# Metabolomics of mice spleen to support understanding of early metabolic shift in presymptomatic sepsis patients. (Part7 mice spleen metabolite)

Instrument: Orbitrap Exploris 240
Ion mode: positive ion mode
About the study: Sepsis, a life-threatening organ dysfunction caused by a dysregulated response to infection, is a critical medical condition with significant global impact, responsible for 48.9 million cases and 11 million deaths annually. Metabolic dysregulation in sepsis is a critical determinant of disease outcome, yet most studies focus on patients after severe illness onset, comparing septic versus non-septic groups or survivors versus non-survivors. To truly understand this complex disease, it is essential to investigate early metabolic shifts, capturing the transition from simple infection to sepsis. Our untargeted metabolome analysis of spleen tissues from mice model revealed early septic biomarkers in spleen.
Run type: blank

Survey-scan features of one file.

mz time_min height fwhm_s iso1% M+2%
91.964 1.02 3.3e4 5 - -
95.975 1.02 2.9e4 3 - -
94.991 1.02 2.9e4 3 - -
284.884 1.04 2.8e4 6 - -
267.885 1.04 2.2e4 13 - -
330.337 1.05 3.2e4 73 - -
224.956 1.07 2.1e5 3 - -
115.037 1.08 3.8e5 4 - -
90.977 1.08 3.6e5 2 - -
189.073 1.08 3.3e5 4 - -
158.964 1.08 1.9e5 3 - -
236.907 1.08 1.7e5 2 - -
236.072 1.08 1.6e5 4 - -
140.068 1.08 6.4e4 4 - -
168.919 1.08 6.4e4 2 - -
255.157 1.08 5.3e4 3 - -
129.052 1.08 3.1e4 3 - -
185.042 1.08 2.8e4 3 - -
217.106 1.08 2.5e4 4 - -
314.850 1.10 6.5e4 5 - -
335.292 1.10 3.0e4 4 - -
135.969 1.12 4.2e5 66 - -
107.974 1.12 5.0e4 39 - -
133.974 1.12 2.6e4 63 - -
172.008 1.14 2.2e4 11 - -
81.954 1.16 7.6e4 172 - -
144.997 1.16 4.7e4 11 - -
431.818 1.17 4.2e4 12 - -
144.014 1.17 3.0e4 11 - -
398.805 1.17 2.5e4 13 - -
130.050 1.19 3.0e4 78 - -
439.785 1.19 2.5e4 13 - -
445.798 1.20 3.1e4 13 - -
124.039 1.21 2.7e4 76 - -
135.081 1.22 1.8e5 3 - -
107.086 1.22 6.5e4 2 - -
253.017 1.22 6.4e4 2 - -
118.959 1.22 4.4e4 77 - -
294.908 1.22 3.4e4 17 - -
164.092 1.26 6.9e4 2 - -
505.830 1.26 3.8e4 13 - -
90.948 1.27 8.1e4 69 - -
479.853 1.27 2.5e4 13 - -
164.948 1.29 5.8e4 42 - -
180.967 1.29 3.4e4 15 - -
389.808 1.29 2.5e4 13 - -
463.808 1.30 7.0e4 13 - -
460.830 1.30 6.2e4 13 - -
318.792 1.30 5.9e4 16 - -
467.801 1.30 5.6e4 13 - -
485.811 1.30 5.1e4 13 - -
252.144 1.30 4.8e4 20 - -
470.812 1.30 4.5e4 12 - -
464.722 1.30 4.2e4 15 - -
98.980 1.30 3.9e4 16 - -
294.884 1.30 3.9e4 16 - -
262.877 1.30 3.6e4 16 - -
160.097 1.30 3.3e4 4 - -
466.819 1.30 2.5e4 12 - -
488.822 1.30 2.4e4 11 - -
462.825 1.31 2.6e5 14 18 17
482.836 1.31 6.2e4 14 - -
481.725 1.31 3.8e4 13 - -
119.086 1.31 2.9e4 73 - -
158.977 1.31 2.4e4 13 - -
465.807 1.31 2.3e4 13 - -
399.804 1.31 2.2e4 13 - -
400.800 1.32 1.0e5 14 19 -
87.968 1.32 5.0e4 60 - -
381.800 1.32 4.5e4 14 - -
461.830 1.32 3.9e4 13 - -
164.128 1.32 3.4e4 4 - -
281.876 1.32 3.1e4 15 - -
422.804 1.32 3.0e4 15 - -
271.897 1.32 2.3e4 14 - -
217.884 1.32 2.3e4 15 - -
167.091 1.34 4.6e4 16 - -
336.803 1.34 4.6e4 16 - -
481.819 1.34 4.1e4 14 - -
152.972 1.34 2.2e4 13 - -
136.953 1.35 7.8e4 37 - -
168.065 1.35 2.8e4 17 - -
181.951 1.36 4.2e4 14 - -
115.037 1.37 2.1e5 3 - -
73.969 1.38 4.0e5 243 - -
118.943 1.38 1.9e5 30 - -
192.980 1.38 1.7e5 3 - -
146.937 1.38 8.9e4 14 - -
74.953 1.38 4.7e4 30 - -
68.130 1.39 2.6e5 2 - -
85.028 1.39 2.1e5 4 - -
193.151 1.39 1.7e5 3 - -
68.129 1.39 1.5e5 3 - -
66.116 1.39 1.4e5 3 - -
66.115 1.39 1.2e5 3 - -
281.899 1.39 1.2e5 174 - -
104.042 1.39 1.0e5 3 - -
75.969 1.39 9.4e4 5 - -
418.811 1.39 8.5e4 68 - -
162.112 1.39 8.1e4 5 - -
116.962 1.41 7.3e4 12 - -
253.216 1.41 6.8e4 5 - -
133.086 1.41 5.1e4 9 - -
145.134 1.42 8.7e4 238 - -
72.937 1.43 7.5e4 229 - -
166.050 1.45 2.2e4 142 - -
252.144 1.46 9.5e4 4 - -
217.884 1.51 2.6e4 26 - -
96.982 1.54 8.1e4 153 - -
98.980 1.54 4.5e4 153 - -
117.946 1.54 2.2e4 30 - -
252.144 1.55 3.6e5 2 - -
163.940 1.55 2.4e5 4 - -
177.956 1.55 2.2e5 44 - -
484.828 1.55 2.0e5 31 13 15
134.961 1.55 1.9e5 25 - -
79.956 1.55 1.7e5 155 - -
480.836 1.55 1.7e5 11 15 69
463.808 1.55 1.5e5 4 - -
460.830 1.55 1.3e5 4 - -
112.051 1.55 1.2e5 4 - -
467.801 1.55 1.1e5 5 - -
252.897 1.55 1.0e5 45 - -
181.951 1.55 8.2e4 4 - -
461.830 1.55 7.3e4 4 - -
175.988 1.55 7.0e4 27 - -
180.967 1.55 6.2e4 7 - -
281.876 1.55 6.0e4 4 - -
445.798 1.55 5.7e4 4 - -
389.808 1.55 5.3e4 9 - -
479.853 1.55 4.5e4 3 - -
466.819 1.55 4.3e4 4 - -
478.840 1.55 4.2e4 4 - -
276.873 1.55 4.1e4 8 - -
465.807 1.55 4.0e4 4 - -
271.897 1.55 3.9e4 3 - -
160.961 1.55 3.9e4 4 - -
145.930 1.55 3.8e4 2 - -
280.905 1.55 3.6e4 15 - -
135.945 1.55 3.5e4 4 - -
272.881 1.55 3.5e4 4 - -
158.977 1.55 3.4e4 8 - -
398.805 1.55 3.3e4 9 - -
152.972 1.55 3.1e4 7 - -
439.785 1.55 3.1e4 15 - -
280.890 1.55 2.7e4 153 - -
401.802 1.55 2.6e4 30 - -
274.858 1.55 2.6e4 8 - -
308.887 1.55 2.6e4 5 - -
461.811 1.55 2.6e4 5 - -
399.804 1.55 2.2e4 35 - -
483.817 1.55 2.2e4 27 - -
172.992 1.56 1.7e5 29 - -
470.812 1.56 1.5e5 4 - -
72.961 1.56 9.5e4 5 - -
184.073 1.56 8.6e4 36 - -
485.811 1.56 8.0e4 68 - -
481.819 1.56 7.9e4 4 - -
488.822 1.56 7.3e4 4 - -
279.884 1.56 5.6e4 4 - -
505.830 1.56 4.8e4 10 - -
144.997 1.56 4.6e4 23 - -
471.795 1.56 4.6e4 3 - -
309.871 1.56 4.3e4 6 - -
154.982 1.56 4.2e4 24 - -
489.806 1.56 3.4e4 3 - -
408.787 1.56 2.9e4 8 - -
487.838 1.56 2.9e4 4 - -
425.814 1.56 2.6e4 5 - -
426.798 1.56 2.4e4 5 - -
71.049 1.56 2.2e4 12 - -
517.778 1.56 2.2e4 96 - -
84.044 1.57 2.4e5 28 - -
103.050 1.57 4.9e4 15 - -
177.972 1.57 3.1e4 181 - -
90.964 1.63 2.4e4 175 - -
114.066 1.66 7.3e4 22 - -
150.112 1.66 3.3e4 5 - -
192.123 1.78 2.5e4 6 - -
174.113 1.78 2.3e4 5 - -
69.045 1.80 3.9e5 8 - -
126.055 1.83 4.3e4 324 - -
217.101 1.83 2.3e4 43 - -
254.139 1.84 4.1e4 12 - -
431.818 1.86 1.2e5 31 19 18
322.916 1.86 3.7e4 68 - -
258.901 1.86 2.7e4 42 - -
74.096 1.88 3.3e5 47 - -
173.961 1.88 4.9e4 53 - -
102.972 1.88 3.2e4 14 - -
295.892 1.89 5.4e4 46 - -
149.961 1.89 4.7e4 30 - -
149.081 1.89 3.4e4 15 - -
260.878 1.89 2.8e4 34 - -
132.958 1.90 2.8e5 54 - -
119.070 1.90 3.6e4 15 - -
184.118 1.90 2.8e4 15 - -
93.055 1.90 2.7e4 19 - -
178.123 1.90 2.6e4 10 - -
430.823 1.90 2.3e4 17 - -
189.073 1.91 1.4e5 15 - -
75.044 1.91 4.8e4 16 - -
159.013 1.92 1.0e5 41 - -
225.126 1.92 4.1e4 11 - -
167.091 1.94 3.1e5 20 8 -
163.977 1.94 5.0e4 23 - -
429.824 1.95 3.0e4 31 - -
372.257 1.96 2.6e4 154 - -
150.969 1.97 1.7e5 59 - -
102.971 1.97 2.3e4 7 - -
146.118 2.00 1.4e5 20 - -
88.968 2.02 3.2e4 35 - -
84.044 2.03 2.2e5 126 - -
104.963 2.03 7.9e4 56 - -
114.066 2.12 7.4e4 156 - -
134.081 2.18 3.9e5 4 - -
106.086 2.19 1.7e5 4 - -
185.185 2.27 3.8e4 4 - -
97.966 2.44 4.5e4 124 - -
152.107 2.48 3.5e4 40 - -
104.071 2.62 1.5e5 5 - -
284.884 2.70 2.2e4 156 - -
88.112 2.88 2.7e4 8 - -
74.096 2.93 2.3e5 34 - -
192.159 2.93 2.6e4 6 - -
127.039 3.09 2.4e4 74 - -
135.969 3.10 4.0e5 14 - -
306.895 3.15 2.5e4 121 - -
74.096 3.25 2.2e5 28 - -
262.877 3.32 4.8e4 155 - -
282.883 3.37 1.4e5 234 - -
87.968 3.38 5.5e4 178 - -
246.862 3.39 6.6e4 263 - -
133.974 3.44 2.8e4 154 - -
264.873 3.45 3.7e5 247 - -
318.792 3.45 7.7e4 156 - -
464.722 3.45 7.2e4 147 - -
261.894 3.51 3.8e4 157 - -
152.057 3.54 5.7e4 5 - -
265.889 3.57 5.6e4 245 - -
69.045 3.65 4.0e5 123 - -
74.096 3.71 2.2e5 21 - -
257.247 3.71 1.5e5 316 - -
137.970 3.77 8.3e4 245 - -
164.948 3.77 6.7e4 188 - -
107.974 3.77 5.3e4 109 - -
93.980 3.77 2.3e4 147 - -
115.963 3.85 1.1e5 283 - -
263.889 3.86 3.1e5 158 - -
235.894 3.86 2.8e4 136 - -
582.657 3.87 2.3e4 132 - -
366.798 3.89 2.2e4 154 - -
266.873 3.92 3.5e4 177 - -
136.953 3.94 8.0e4 130 - -
294.884 3.95 3.6e4 139 - -
280.905 3.95 3.4e4 132 - -
142.156 4.00 4.3e4 3 - -
119.959 4.01 1.4e5 72 - -
132.066 4.01 3.7e4 10 - -
359.041 4.02 7.6e4 6 - -
360.025 4.02 7.0e4 6 - -
164.147 4.02 5.8e4 4 - -
159.946 4.02 3.7e4 124 - -
483.171 4.02 3.0e4 3 - -
477.391 4.03 9.4e4 3 27 -
287.087 4.03 5.9e4 6 - -
382.239 4.03 5.6e4 4 - -
487.945 4.03 5.1e4 6 - -
337.241 4.03 4.9e4 4 - -
383.247 4.03 4.7e4 3 - -
143.162 4.03 4.2e4 5 - -
221.113 4.03 4.1e4 7 - -
259.092 4.03 3.7e4 6 - -
240.094 4.03 3.2e4 4 - -
476.384 4.03 3.2e4 3 - -
273.108 4.03 3.0e4 5 - -
283.093 4.03 2.8e4 4 - -
117.946 4.04 2.8e4 131 - -
458.941 4.04 2.7e4 5 - -
308.249 4.04 2.3e4 3 - -
241.083 4.05 6.6e4 6 - -
140.152 4.07 1.7e5 5 - -
94.147 4.07 1.0e5 6 - -
139.146 4.09 2.5e4 5 - -
336.803 4.18 6.1e4 18 - -
71.086 4.18 2.9e4 245 - -
266.912 4.23 2.8e4 50 - -
217.884 4.24 2.5e4 122 - -
582.658 4.24 2.4e4 15 - -
104.107 4.26 4.1e4 31 - -
97.966 4.27 4.2e4 16 - -
139.965 4.27 3.5e4 174 - -
346.009 4.29 2.9e4 17 - -
252.144 4.32 1.4e5 10 11 -
134.961 4.32 1.0e5 124 - -
96.982 4.32 6.5e4 18 - -
481.725 4.32 4.2e4 24 - -
171.169 4.32 2.9e4 15 - -
94.065 4.33 1.7e5 4 - -
81.954 4.33 5.9e4 21 - -
365.106 4.33 4.0e4 2 - -
98.980 4.33 3.9e4 18 - -
360.150 4.33 3.1e4 4 - -
162.956 4.34 4.0e5 9 - -
462.825 4.34 2.2e5 5 18 16
84.044 4.34 1.8e5 175 - -
484.828 4.34 1.7e5 24 16 -
470.812 4.34 1.6e5 6 - -
163.940 4.34 1.5e5 30 - -
467.801 4.34 1.2e5 18 - -
72.961 4.34 1.1e5 8 - -
363.790 4.34 9.6e4 48 - -
322.879 4.34 9.5e4 131 - -
488.822 4.34 8.9e4 5 - -
480.836 4.34 7.9e4 6 - -
482.834 4.34 7.0e4 6 - -
240.123 4.34 6.6e4 4 - -
279.884 4.34 6.5e4 4 - -
309.871 4.34 4.9e4 6 - -
463.808 4.34 4.6e4 7 - -
181.951 4.34 4.4e4 121 - -
461.830 4.34 4.4e4 5 - -
223.110 4.34 4.4e4 3 - -
214.107 4.34 4.2e4 5 - -
489.806 4.34 3.7e4 6 - -
468.818 4.34 3.6e4 5 - -
418.811 4.34 3.5e4 45 - -
145.954 4.34 3.5e4 50 - -
180.967 4.34 3.5e4 100 - -
487.838 4.34 3.4e4 4 - -
505.830 4.34 3.3e4 4 - -
281.876 4.34 3.3e4 127 - -
258.251 4.34 3.1e4 200 - -
583.745 4.34 2.8e4 13 - -
92.996 4.34 2.8e4 155 - -
160.961 4.34 2.7e4 8 - -
275.889 4.34 2.5e4 48 - -
267.885 4.34 2.4e4 65 - -
162.113 4.34 2.4e4 37 - -
148.977 4.35 2.6e5 38 - -
118.966 4.35 2.6e5 13 - -
254.139 4.35 2.3e5 3 - -
90.971 4.35 1.5e5 15 - -
172.992 4.35 1.2e5 7 - -
485.811 4.35 1.1e5 36 20 -
431.819 4.35 9.9e4 55 22 -
295.891 4.35 8.9e4 34 - -
178.123 4.35 8.4e4 6 - -
294.907 4.35 6.6e4 13 - -
127.073 4.35 5.6e4 4 - -
460.830 4.35 4.9e4 6 - -
471.796 4.35 4.6e4 5 - -
422.804 4.35 4.2e4 87 - -
97.040 4.35 3.8e4 76 - -
466.818 4.35 3.6e4 29 - -
408.787 4.35 3.5e4 10 - -
294.920 4.35 3.1e4 72 - -
426.798 4.35 2.9e4 6 - -
104.951 4.35 2.9e4 18 - -
425.814 4.35 2.8e4 8 - -
465.806 4.35 2.8e4 16 - -
521.773 4.35 2.5e4 4 - -
103.050 4.36 1.6e5 5 - -
137.046 4.36 6.9e4 4 - -
675.250 4.36 6.0e4 3 - -
100.039 4.36 3.2e4 42 - -
429.824 4.36 3.1e4 38 - -
521.721 4.36 3.0e4 13 - -
420.319 4.36 2.9e4 71 - -
85.065 4.36 2.7e4 9 - -
161.096 4.36 2.5e4 245 - -
483.816 4.36 2.4e4 30 - -
119.959 4.38 1.7e5 141 - -
279.055 4.38 9.6e4 3 - -
102.055 4.38 5.4e4 182 - -
102.972 4.38 5.2e4 8 - -
314.314 4.38 5.2e4 211 - -
125.032 4.38 4.7e4 4 - -
283.900 4.38 3.5e4 52 - -
219.982 4.38 3.0e4 3 - -
192.123 4.38 2.4e4 12 - -
382.717 4.39 2.4e5 3 41 -
255.481 4.39 1.5e5 2 - -
381.800 4.39 8.6e4 45 - -
324.053 4.39 8.5e4 3 - -
165.055 4.39 7.1e4 4 - -
120.058 4.39 6.1e4 3 - -
330.337 4.39 4.3e4 218 - -
237.221 4.39 3.8e4 73 - -
216.098 4.39 3.4e4 4 - -
326.269 4.39 2.7e4 86 - -
154.982 4.39 2.7e4 7 - -
256.263 4.39 2.7e4 80 - -
271.227 4.39 2.6e4 76 - -
190.988 4.39 2.4e4 65 - -
303.858 4.39 2.4e4 13 - -
121.065 4.39 2.3e4 9 - -
72.044 4.40 7.7e4 73 - -
509.720 4.40 3.6e4 7 - -
75.055 4.40 3.1e4 12 - -
